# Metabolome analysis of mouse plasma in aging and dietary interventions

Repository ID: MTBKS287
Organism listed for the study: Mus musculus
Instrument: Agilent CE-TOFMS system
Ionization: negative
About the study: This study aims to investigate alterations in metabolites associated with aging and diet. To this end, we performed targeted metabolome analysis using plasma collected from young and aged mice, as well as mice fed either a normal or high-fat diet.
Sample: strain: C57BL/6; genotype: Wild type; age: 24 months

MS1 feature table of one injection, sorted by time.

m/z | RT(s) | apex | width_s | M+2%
121.740 | 697 | 1.6e3 | 11 | -
121.137 | 697 | 2.8e3 | 5 | -
106.022 | 697 | 1.9e3 | 11 | -
121.573 | 697 | 1.6e3 | 5 | -
92.649 | 697 | 1.6e3 | 7 | -
120.396 | 698 | 4.5e3 | 7 | -
61.628 | 698 | 1.6e3 | 7 | -
61.792 | 699 | 1.5e3 | 11 | -
60.238 | 699 | 6.1e3 | 3 | -
60.129 | 700 | 8.8e3 | 5 | -
91.037 | 700 | 2.0e3 | 7 | -
121.445 | 700 | 1.8e3 | 7 | -
120.441 | 701 | 4.2e3 | 6 | -
120.511 | 701 | 4.0e3 | 8 | -
120.703 | 701 | 3.1e3 | 7 | -
92.442 | 701 | 2.3e3 | 10 | -
61.281 | 701 | 2.2e3 | 7 | -
194.984 | 701 | 2.2e3 | 21 | -
61.400 | 701 | 2.0e3 | 4 | -
118.097 | 701 | 1.8e3 | 9 | -
59.932 | 703 | 7.6e3 | 7 | -
92.240 | 703 | 4.3e3 | 5 | -
60.654 | 703 | 3.3e3 | 7 | -
61.322 | 703 | 2.3e3 | 6 | -
61.240 | 703 | 2.3e3 | 8 | -
60.501 | 703 | 4.0e3 | 5 | -
120.473 | 703 | 4.0e3 | 3 | -
60.813 | 703 | 2.9e3 | 5 | -
118.971 | 703 | 1.7e3 | 7 | -
118.641 | 704 | 1.7e3 | 7 | -
682.021 | 705 | 2.1e3 | 25 | -
61.610 | 705 | 1.6e3 | 5 | -
59.983 | 705 | 1.6e4 | 17 | -
60.682 | 706 | 3.2e3 | 7 | -
121.144 | 706 | 2.6e3 | 5 | -
58.869 | 707 | 4.2e3 | 3 | -
94.018 | 707 | 4.1e3 | 5 | -
60.731 | 707 | 3.1e3 | 6 | -
119.879 | 707 | 7.4e3 | 7 | -
92.336 | 707 | 3.1e3 | 9 | -
